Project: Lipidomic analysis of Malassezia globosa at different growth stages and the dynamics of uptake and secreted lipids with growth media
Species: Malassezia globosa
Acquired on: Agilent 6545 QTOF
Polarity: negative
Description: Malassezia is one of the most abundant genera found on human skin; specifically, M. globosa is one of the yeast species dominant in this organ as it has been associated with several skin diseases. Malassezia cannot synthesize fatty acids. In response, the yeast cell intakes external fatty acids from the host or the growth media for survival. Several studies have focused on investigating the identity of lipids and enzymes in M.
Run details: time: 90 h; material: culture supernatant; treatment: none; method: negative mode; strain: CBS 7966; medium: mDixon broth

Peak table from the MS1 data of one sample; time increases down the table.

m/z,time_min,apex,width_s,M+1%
116.928,10.16,1.1e3,3,-
230.014,10.16,1.0e3,12,-
139.007,10.16,9.5e2,3,-
113.003,10.19,2.0e3,13,-
246.064,10.19,1.1e3,3,-
383.354,10.20,1.6e3,3,27
134.895,10.20,1.0e3,2,-
185.010,10.20,1.0e3,6,-
159.021,10.23,1.0e3,3,-
156.015,10.24,1.1e3,8,-
206.015,10.25,1.2e3,16,-
104.021,10.25,1.0e3,6,-
175.021,10.28,2.0e3,3,-
136.863,10.30,1.6e3,2,-
220.028,10.31,1.1e3,4,-
107.025,10.36,1.4e3,2,-
207.010,10.36,1.2e3,2,-
263.034,10.37,9.7e2,3,-
221.025,10.38,1.0e3,10,-
103.002,10.39,1.7e3,5,-
139.007,10.39,1.1e3,4,-
701.586,10.40,1.2e3,9,-
159.023,10.40,1.1e3,8,-
219.011,10.41,1.1e3,3,-
220.027,10.42,1.4e3,4,-
177.002,10.43,1.1e3,4,-
230.014,10.43,9.8e2,7,-
174.828,10.44,9.8e2,2,-
132.923,10.45,1.4e3,2,-
235.023,10.45,1.3e3,11,-
207.011,10.46,1.6e3,3,-
105.018,10.47,1.5e3,4,-
489.317,10.47,1.2e3,9,-
245.029,10.49,1.1e3,3,-
489.313,10.50,1.1e3,4,-
170.833,10.51,1.9e3,10,-
857.191,10.52,2.1e3,10,-
284.268,10.53,1.6e3,1,-
811.202,10.53,1.6e3,9,-
787.204,10.53,1.1e3,8,-
886.203,10.53,1.0e3,5,60
856.194,10.54,1.3e3,6,-
858.191,10.55,2.1e3,8,-
813.203,10.55,1.0e3,5,-
859.191,10.56,1.9e3,5,41
812.201,10.56,1.1e3,9,-
217.035,10.57,9.4e2,12,-
182.989,10.58,1.6e3,2,-
102.005,10.59,9.4e2,8,-
107.025,10.60,1.0e3,5,-
293.179,10.62,1.5e3,2,-
104.021,10.62,1.1e3,2,-
133.009,10.63,2.3e3,3,-
281.249,10.64,9.7e2,4,-
235.023,10.65,1.2e3,10,-
262.039,10.65,1.1e3,2,-
248.024,10.69,1.9e3,2,-
340.205,10.71,9.9e2,3,-
132.923,10.71,1.5e3,4,-
115.921,10.73,1.8e3,6,-
206.015,10.73,1.5e3,3,-
489.317,10.75,1.3e3,17,-
125.900,10.77,1.3e3,3,-
190.019,10.79,1.4e3,9,-
284.268,10.79,1.3e3,9,-
185.010,10.80,9.7e2,11,-
220.027,10.80,1.2e3,5,-
235.023,10.81,1.1e3,5,-
694.543,10.83,1.0e3,5,46
139.007,10.84,1.4e3,3,-
177.002,10.84,1.3e3,8,-
190.019,10.85,1.5e3,3,-
107.025,10.85,9.9e2,10,-
239.060,10.87,1.9e3,6,-
945.207,10.87,9.4e2,7,-
149.005,10.90,1.3e3,3,-
223.028,10.90,1.0e3,6,-
231.014,10.91,9.9e2,2,-
160.008,10.91,1.1e3,6,-
217.035,10.92,1.3e3,3,-
191.016,10.92,1.8e3,2,-
168.836,10.92,1.4e3,2,-
201.055,10.93,1.0e3,3,-
714.569,10.95,9.9e2,5,44
116.026,10.98,1.1e3,2,-
156.014,11.00,1.1e3,5,-
206.015,11.01,1.2e3,1,-
517.320,11.01,9.4e2,3,-
128.999,11.03,1.4e3,21,-
159.023,11.05,9.7e2,3,-
415.322,11.06,1.1e3,8,-
221.024,11.06,1.1e3,14,-
116.929,11.08,1.0e3,4,-
230.014,11.08,1.1e3,8,-
247.024,11.09,1.4e3,6,-
174.024,11.13,1.8e3,6,-
176.020,11.13,1.1e3,6,-
112.007,11.15,1.2e3,6,-
451.293,11.16,1.3e3,2,-
207.010,11.17,1.4e3,11,-
156.014,11.17,1.2e3,3,-
281.249,11.17,1.0e3,2,-
123.902,11.18,1.6e3,4,-
529.322,11.18,9.6e2,17,-
104.997,11.19,1.4e3,11,-
206.014,11.19,1.2e3,4,-
148.008,11.19,1.1e3,2,-
174.829,11.19,9.9e2,2,-
132.021,11.20,1.1e3,5,-
104.021,11.20,1.1e3,6,-
139.007,11.21,1.4e3,8,-
235.023,11.26,1.2e3,5,-
276.019,11.26,9.7e2,10,-
136.863,11.27,1.3e3,6,-
161.004,11.27,1.3e3,4,-
132.013,11.28,1.8e3,7,-
186.957,11.28,9.8e2,10,-
517.322,11.29,1.1e3,3,-
113.003,11.30,2.1e3,7,-
284.268,11.30,1.0e3,3,-
149.004,11.31,1.4e3,3,-
105.017,11.31,1.8e3,11,-
220.028,11.32,1.3e3,5,-
159.021,11.32,9.9e2,10,-
176.019,11.36,1.5e3,2,-
112.007,11.36,1.5e3,3,-
231.011,11.38,1.4e3,7,-
627.501,11.39,1.3e3,4,52
231.014,11.41,1.1e3,5,-
219.049,11.42,1.1e3,9,-
173.010,11.42,1.1e3,3,-
104.001,11.43,1.1e3,3,-
128.999,11.44,1.5e3,8,-
247.023,11.44,1.5e3,7,-
115.921,11.48,2.1e3,29,-
161.005,11.48,1.3e3,4,-
159.021,11.48,1.2e3,9,-
247.025,11.49,1.6e3,37,-
109.041,11.52,1.0e3,8,-
148.008,11.53,9.8e2,4,-
177.017,11.53,1.1e3,13,-
175.874,11.56,1.1e3,2,-
112.007,11.59,1.4e3,6,-
176.005,11.60,9.5e2,12,-
156.014,11.61,1.5e3,2,-
673.543,11.61,1.3e3,3,66
231.013,11.62,9.8e2,4,-
136.862,11.65,1.1e3,5,-
118.996,11.65,9.8e2,4,-
103.002,11.67,1.8e3,9,-
105.017,11.67,1.4e3,8,-
193.012,11.67,1.1e3,3,-
544.351,11.68,1.4e3,6,-
915.601,11.68,1.0e3,4,-
546.351,11.68,1.1e3,8,-
573.362,11.68,1.1e3,5,-
746.615,11.68,1.0e3,4,-
143.901,11.69,2.0e3,5,-
293.180,11.69,1.0e3,12,-
119.025,11.69,1.0e3,13,-
186.955,11.69,9.9e2,3,-
589.357,11.69,9.6e2,5,-
653.517,11.71,2.0e3,5,61
247.026,11.71,1.3e3,6,-
249.021,11.71,2.3e3,7,-
247.061,11.73,1.2e3,3,-
219.050,11.73,9.5e2,7,-
489.315,11.75,1.8e3,40,-
200.026,11.76,1.1e3,2,-
130.041,11.77,1.0e3,3,-
255.234,11.78,1.5e3,2,-
163.005,11.79,1.1e3,3,-
139.007,11.79,1.0e3,11,-
114.936,11.80,1.1e3,3,-
278.034,11.80,1.1e3,1,-
746.610,11.83,1.5e3,8,-
235.022,11.86,1.2e3,6,-
532.319,11.87,1.0e3,2,-
247.025,11.88,1.3e3,7,-
709.649,11.88,1.8e3,6,-
930.214,11.89,1.3e3,7,-
959.222,11.89,1.2e3,5,-
233.029,11.89,9.5e2,5,-
710.651,11.89,1.4e3,8,-
128.999,11.90,1.2e3,24,-
861.219,11.90,1.0e3,5,-
960.221,11.91,1.1e3,6,-
231.012,11.91,9.6e2,15,-
159.022,11.91,9.6e2,5,-
149.005,11.93,1.4e3,5,-
128.001,11.94,1.0e3,6,-
670.544,11.95,1.6e3,5,-
885.221,11.95,1.6e3,6,89
284.269,11.95,1.2e3,3,-
884.223,11.95,1.0e3,7,-
415.322,11.97,1.1e3,3,-
460.314,11.97,1.1e3,7,-
160.009,11.98,1.1e3,6,-
255.234,11.98,1.3e3,10,-
696.560,11.98,1.2e3,6,-
